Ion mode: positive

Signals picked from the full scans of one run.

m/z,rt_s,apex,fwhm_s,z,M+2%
488.255,668,1.7e1,4,-,-
558.173,668,2.6e1,4,-,-
184.988,668,2.5e1,3,-,-
487.245,669,5.1e1,6,-,-
186.964,669,4.1e1,13,-,-
559.185,670,2.0e1,3,-,-
494.328,673,2.6e1,5,-,-
111.521,673,2.1e1,8,-,-
128.955,673,3.9e1,20,-,-
184.991,673,2.8e1,8,-,-
338.286,674,2.0e1,4,-,-
143.962,675,2.1e1,4,-,-
1352.422,675,2.0e1,7,3,-
1018.555,675,1.6e1,6,-,-
1018.809,676,2.2e1,6,-,-
139.992,676,3.9e1,36,-,-
637.216,676,2.7e1,4,-,-
619.264,676,2.1e1,7,-,-
547.305,676,1.8e1,4,-,-
1358.085,676,1.6e1,4,-,-
288.635,677,2.4e1,5,-,-
240.108,677,2.3e1,4,-,-
1019.053,677,1.9e1,5,-,-
1353.419,677,1.9e1,6,-,-
601.276,677,1.7e1,7,-,-
633.207,677,6.2e1,6,1,-
452.245,677,5.2e1,3,-,-
632.204,677,4.3e1,6,-,-
596.321,677,3.5e1,7,-,-
637.205,677,3.1e1,8,1,-
561.276,677,3.1e1,7,-,-
412.217,677,2.9e1,4,-,-
1353.086,677,2.7e1,9,-,-
1014.548,677,2.3e1,6,2,-
141.964,678,3.9e1,8,-,-
115.968,678,2.3e1,16,-,-
1015.318,678,2.0e1,6,-,-
636.207,678,2.0e1,7,-,-
111.524,679,2.8e1,9,-,-
130.971,679,2.3e1,23,-,-
634.222,680,1.8e1,3,-,-
113.968,681,4.6e1,24,-,-
440.283,681,3.0e1,5,-,-
243.217,681,2.2e1,6,-,-
158.010,681,1.6e1,6,-,-
532.350,681,6.9e1,4,-,-
569.245,681,2.8e1,4,1,-
543.278,681,2.2e1,3,-,-
186.965,682,4.0e1,4,-,-
568.247,682,3.8e1,6,-,-
261.226,682,7.3e1,6,-,-
546.371,682,4.7e1,5,-,-
560.383,682,4.6e1,7,-,-
111.988,682,2.0e1,3,-,-
286.121,682,1.7e1,6,-,-
697.439,682,1.6e1,5,-,-
696.427,683,5.3e1,5,-,-
732.305,683,2.4e1,6,-,-
543.777,683,2.0e1,4,-,-
309.217,683,1.6e1,4,-,-
337.277,683,5.9e1,11,-,-
355.288,683,5.0e1,7,-,-
368.157,683,2.2e1,6,-,-
733.326,683,2.0e1,4,-,-
483.335,684,2.3e1,3,-,-
184.988,684,2.3e1,10,-,-
356.296,684,1.8e1,4,-,-
143.968,685,1.8e1,6,-,-
701.384,685,4.9e1,7,-,-
128.954,685,2.2e1,3,-,-
482.333,686,7.1e1,7,-,-
275.205,686,3.0e1,7,-,-
184.994,686,2.4e1,5,-,-
259.211,686,7.5e1,6,-,-
1009.511,687,6.6e1,6,-,-
558.179,687,6.0e1,7,-,-
559.184,687,5.7e1,7,-,-
1063.431,687,2.7e1,5,-,-
528.246,687,2.4e1,4,-,-
545.209,687,2.2e1,5,-,-
281.096,687,1.6e1,7,-,-
563.198,687,3.5e1,5,-,-
186.966,687,3.2e1,5,-,-
241.204,687,2.9e1,8,-,-
410.203,687,2.5e1,5,-,-
211.040,687,1.9e1,6,-,-
561.183,688,6.0e1,7,-,-
229.053,688,4.9e1,6,-,-
481.310,688,4.3e1,4,-,-
563.184,688,3.1e1,7,-,-
1036.466,688,2.5e1,5,-,-
1064.453,688,2.2e1,5,-,-
1039.465,688,1.7e1,4,-,-
1010.509,689,4.8e1,5,-,-
560.186,689,3.5e1,6,-,-
534.222,689,3.4e1,5,-,-
1065.434,689,2.8e1,5,-,-
1067.458,689,2.5e1,4,-,-
143.964,689,2.3e1,7,-,-
260.213,689,2.0e1,5,-,-
533.220,689,1.8e1,6,-,-
1011.528,689,5.7e1,5,-,-
500.282,689,4.3e1,4,-,-
532.224,689,3.2e1,4,-,-
1040.480,689,2.2e1,4,-,-
266.612,689,1.6e1,4,-,-
489.269,690,6.5e1,3,-,-
490.265,690,2.3e1,8,-,-
473.167,690,1.9e1,6,-,-
549.289,690,1.6e1,2,-,-
540.757,690,2.4e1,3,2,-
528.272,691,3.1e1,3,-,-
526.280,691,3.9e1,4,-,-
1122.602,692,2.4e1,3,-,-
1051.557,692,1.8e1,3,-,-
1077.504,692,1.8e1,4,-,-
521.969,692,2.9e1,4,-,-
575.262,692,2.5e1,4,-,-
541.762,692,2.0e1,5,-,-
633.217,693,6.3e1,3,-,-
287.133,693,3.2e1,5,-,-
184.987,693,3.0e1,6,-,-
502.338,693,2.5e1,5,1,-
287.633,693,7.1e1,4,-,-
288.633,693,5.9e1,6,2,-
619.271,693,4.7e1,6,1,-
547.799,693,4.5e1,6,-,-
574.260,693,2.9e1,4,-,-
278.630,693,2.7e1,5,-,-
806.966,693,2.5e1,2,-,-
130.967,693,2.1e1,4,-,-
278.124,693,2.0e1,4,-,-
337.175,693,1.7e1,3,-,-
546.796,694,6.2e1,4,-,-
240.107,694,3.0e1,7,-,-
633.207,694,5.6e1,6,-,-
545.790,695,6.8e1,6,-,-
141.964,695,3.4e1,4,-,-
804.455,695,2.6e1,3,1,-
128.956,695,2.1e1,11,-,-
603.248,695,1.6e1,4,-,-
596.322,695,4.4e1,7,-,-
471.249,695,3.5e1,10,-,-
803.445,695,2.3e1,5,-,-
582.289,695,1.8e1,3,-,-
571.245,696,6.1e1,6,1,-
336.266,696,3.8e1,6,-,-
802.456,696,3.5e1,5,-,-
617.245,696,2.8e1,7,-,-
1087.574,696,2.5e1,5,-,-
1151.523,696,2.4e1,3,-,-
1148.527,696,2.2e1,4,-,-
632.208,696,4.4e1,6,-,-
1146.523,696,2.6e1,4,-,-
799.443,697,5.7e1,4,2,-
511.264,697,3.8e1,4,-,-
610.248,697,3.7e1,6,-,-
1149.538,697,3.7e1,5,-,-
407.195,697,3.6e1,5,-,-
802.438,697,3.2e1,4,-,-
506.299,697,2.1e1,6,-,-
143.964,697,1.6e1,5,-,-
1046.660,697,4.2e1,3,-,-
311.036,697,4.0e1,4,-,-
309.214,697,3.8e1,4,-,-
1047.679,697,3.0e1,4,-,-
269.183,697,2.8e1,3,-,-
1058.107,697,2.7e1,3,-,-
405.258,697,2.3e1,2,-,-
1086.573,697,1.9e1,7,-,-
541.295,697,1.6e1,5,-,-
553.286,698,6.4e1,7,-,-
1082.566,698,5.6e1,4,1,-
286.128,698,4.1e1,4,-,-
573.244,698,2.8e1,6,-,-
263.240,698,2.7e1,8,-,-
480.292,698,1.8e1,3,-,-
309.028,698,3.3e1,4,-,-
279.236,698,3.1e1,5,-,-
338.283,700,2.6e1,8,-,-
597.314,701,6.4e1,7,-,-
186.968,701,2.9e1,4,-,-
139.993,701,4.3e1,9,-,-
145.959,701,1.9e1,11,-,-
130.971,702,2.4e1,15,-,-
154.997,702,1.9e1,7,-,-
223.991,702,1.6e1,5,-,-
184.992,702,2.6e1,7,-,-
111.987,702,1.8e1,6,-,-
101.072,702,1.6e1,11,-,-
113.968,704,4.9e1,13,-,-
353.278,704,3.7e1,3,-,-
128.955,704,3.0e1,19,-,-
141.964,705,4.4e1,13,-,-
524.299,705,2.3e1,4,-,-
583.426,705,1.6e1,5,-,-
112.521,705,1.7e1,8,-,-
504.274,706,2.4e1,7,-,-
112.518,707,2.1e1,8,-,-
313.284,708,2.3e1,7,-,-
184.991,709,3.4e1,20,-,-
494.319,709,1.8e1,5,-,-
679.423,709,2.8e1,6,-,-
1102.574,710,1.6e1,7,-,-
530.264,711,1.8e1,3,-,-
139.991,712,3.4e1,7,-,-
679.431,712,2.8e1,7,-,-
498.366,712,2.9e1,6,-,-
561.203,712,2.7e1,7,-,-
282.101,712,1.9e1,4,-,-
337.277,712,1.8e1,3,-,-
563.198,713,3.4e1,8,-,-
154.996,713,2.2e1,4,-,-
529.259,713,3.9e1,9,-,-
560.193,713,3.2e1,6,-,-
140.999,713,1.7e1,3,-,-
261.229,714,2.4e1,3,1,-
111.525,714,3.2e1,4,-,-
469.153,715,1.8e1,7,-,-
241.895,715,1.6e1,5,-,-
660.498,716,2.6e1,5,-,-
366.386,716,2.0e1,3,-,-
433.243,716,3.6e1,4,-,-
182.973,716,3.0e1,6,-,-
415.237,716,1.9e1,7,-,-
115.969,717,2.4e1,31,-,-
117.964,717,1.6e1,15,-,-
507.402,717,1.6e1,2,-,-
184.993,717,2.8e1,7,-,-
137.968,717,1.6e1,20,-,-
616.469,718,4.3e1,6,1,-
572.442,718,4.1e1,7,-,-
141.984,718,2.8e1,4,-,-
112.520,718,2.1e1,15,-,-
165.992,718,1.8e1,6,-,-
113.967,719,4.6e1,15,-,-
542.429,719,1.7e1,9,-,-
141.960,721,3.4e1,9,-,-
679.418,721,3.3e1,6,-,-
459.340,721,2.3e1,6,-,-
511.397,721,2.4e1,3,-,-
542.436,721,1.9e1,7,-,-
467.360,722,3.4e1,4,-,-
111.523,722,3.4e1,36,-,-
498.409,722,3.3e1,6,-,-
533.369,722,2.0e1,3,-,-
454.382,723,6.4e1,4,-,-
489.342,723,5.5e1,4,-,-
446.330,723,3.0e1,4,-,-
322.307,723,2.5e1,4,-,-
337.287,723,2.0e1,4,-,-
313.252,723,7.1e1,6,-,-
423.338,723,6.5e1,6,-,-
139.990,723,4.8e1,6,-,-
356.160,723,2.2e1,6,-,-
371.288,723,1.9e1,3,-,-
100.014,723,1.6e1,4,-,-
140.997,724,2.1e1,4,-,-
336.293,724,6.6e1,3,-,-
141.965,724,4.6e1,12,-,-
352.312,724,4.6e1,3,-,-
223.996,724,1.8e1,11,-,-
243.895,725,1.7e1,5,-,-
468.391,725,3.7e1,8,-,-
415.308,726,3.0e1,8,-,-
371.279,726,1.9e1,7,-,-
128.958,727,2.5e1,10,-,-
394.359,727,2.1e1,9,-,-
581.316,728,2.1e1,6,-,-
158.003,728,1.6e1,5,-,-
436.291,729,5.2e1,6,-,-
349.300,729,3.7e1,11,-,-
371.289,729,2.9e1,6,-,-
297.147,729,2.5e1,3,-,-
140.995,729,2.2e1,4,-,-
595.267,730,2.1e1,5,-,-
112.522,730,1.9e1,3,-,-
596.270,730,1.9e1,6,-,-
275.636,730,1.9e1,3,-,-
350.315,730,1.7e1,3,-,-
401.298,730,1.7e1,3,-,-
277.187,730,6.2e1,6,-,-
393.325,730,2.4e1,9,-,-
651.222,730,2.1e1,5,-,-
518.325,731,4.2e1,6,-,-
113.965,731,3.1e1,5,-,-
349.307,731,2.9e1,8,-,-
619.301,731,2.2e1,7,-,-
128.952,731,2.0e1,6,-,-
337.279,731,3.0e1,4,-,-
650.210,731,2.3e1,4,-,-
140.999,732,2.2e1,4,-,-
523.803,732,1.7e1,3,-,-
499.349,732,3.5e1,4,-,-
524.299,732,3.4e1,3,-,-
574.781,732,2.1e1,6,-,-
532.391,733,1.8e1,3,-,-
410.352,733,1.8e1,8,-,-
165.993,733,2.1e1,10,-,-
115.971,734,2.3e1,5,-,-
366.368,735,2.6e1,4,-,-
277.220,735,3.1e1,5,1,-
337.275,735,2.4e1,4,-,-
380.340,736,1.6e1,4,-,-
433.244,737,4.2e1,7,-,-
182.976,737,3.1e1,6,-,-
143.966,737,3.5e1,30,-,-
113.018,737,2.7e1,39,-,-
415.237,739,5.1e1,4,-,-
433.239,739,5.3e1,16,-,-
241.891,740,1.9e1,8,-,-
165.991,741,2.2e1,9,-,-
145.962,741,1.8e1,15,-,-
335.268,742,5.7e1,18,-,-
115.970,744,2.4e1,5,-,-
698.437,744,1.6e1,7,-,-
143.965,745,3.2e1,4,-,-
113.967,746,4.2e1,29,-,-
415.228,746,3.7e1,5,-,-
158.008,746,2.0e1,4,-,-
156.999,746,1.7e1,5,-,-
111.520,747,4.2e1,5,-,-
130.973,749,1.8e1,6,-,-
512.420,749,1.6e1,6,-,-
143.963,749,2.8e1,4,-,-
481.325,750,4.4e1,3,-,-
182.969,750,3.0e1,5,-,-
128.957,750,2.1e1,8,-,-
539.340,751,2.7e1,3,-,-
165.991,751,1.7e1,3,-,-
241.890,752,2.3e1,11,-,-
433.242,753,3.1e1,13,-,-
158.967,753,5.9e1,14,-,-
141.001,753,3.3e1,9,-,-
141.983,753,2.4e1,4,-,-
517.373,753,1.8e1,6,-,-
335.262,755,2.3e1,4,-,-
149.029,755,3.7e1,7,-,-
301.150,755,2.0e1,3,-,-
128.956,755,2.0e1,8,-,-
415.226,756,2.1e1,3,-,-
473.353,756,1.8e1,5,-,-
145.959,758,1.7e1,5,-,-
139.993,759,6.1e1,70,-,-
512.424,759,2.6e1,5,-,-
141.992,761,2.3e1,4,-,-
512.411,761,2.6e1,4,-,-
468.397,762,2.8e1,5,-,-
110.020,762,3.9e1,157,-,-
335.270,763,2.8e1,7,-,-
243.893,763,2.0e1,8,-,-
141.988,763,3.0e1,5,-,-
241.886,764,2.1e1,5,-,-
128.959,764,1.6e1,5,-,-
473.353,764,3.4e1,6,-,-
141.001,764,2.4e1,14,-,-
113.967,765,4.1e1,36,-,-
158.965,765,4.8e1,5,-,-
473.345,766,2.1e1,4,-,-
433.239,766,1.6e1,4,-,-
113.017,767,2.6e1,9,-,-
385.298,767,2.1e1,6,-,-
130.970,768,1.8e1,4,-,-
165.991,769,2.1e1,13,-,-
223.996,770,2.8e1,26,-,-
128.952,770,1.8e1,10,-,-
154.993,770,1.7e1,6,-,-
489.262,770,3.4e1,6,-,-
241.892,770,2.3e1,11,-,-
140.957,770,1.7e1,4,-,-
340.365,771,2.1e1,6,-,-
130.973,771,1.6e1,6,-,-
138.981,771,1.8e1,4,-,-
471.260,772,2.7e1,10,-,-
141.989,773,2.0e1,6,-,-
385.298,773,2.8e1,6,-,-
509.296,774,6.8e1,10,-,-
158.966,774,3.9e1,21,-,-
510.306,774,2.7e1,5,-,-
565.206,774,2.8e1,7,-,-
100.510,775,5.4e1,66,-,-
531.274,775,2.4e1,9,-,-
101.071,776,1.9e1,4,-,-
548.378,776,1.8e1,6,-,-
385.307,776,2.5e1,6,-,-
140.963,777,1.9e1,14,-,-
433.251,777,1.7e1,2,-,-
510.362,778,4.7e1,5,-,-
143.965,778,4.1e1,30,-,-
182.973,778,4.0e1,6,-,-
141.001,778,3.4e1,4,-,-
141.986,779,3.1e1,3,-,-
241.888,779,2.2e1,6,-,-
580.328,779,3.3e1,5,-,-
340.360,780,2.6e1,3,-,-
145.959,780,2.0e1,6,-,-
503.287,780,2.9e1,4,-,-
898.493,780,2.1e1,5,-,-
269.090,780,1.8e1,7,-,-
875.530,781,4.8e1,10,-,-
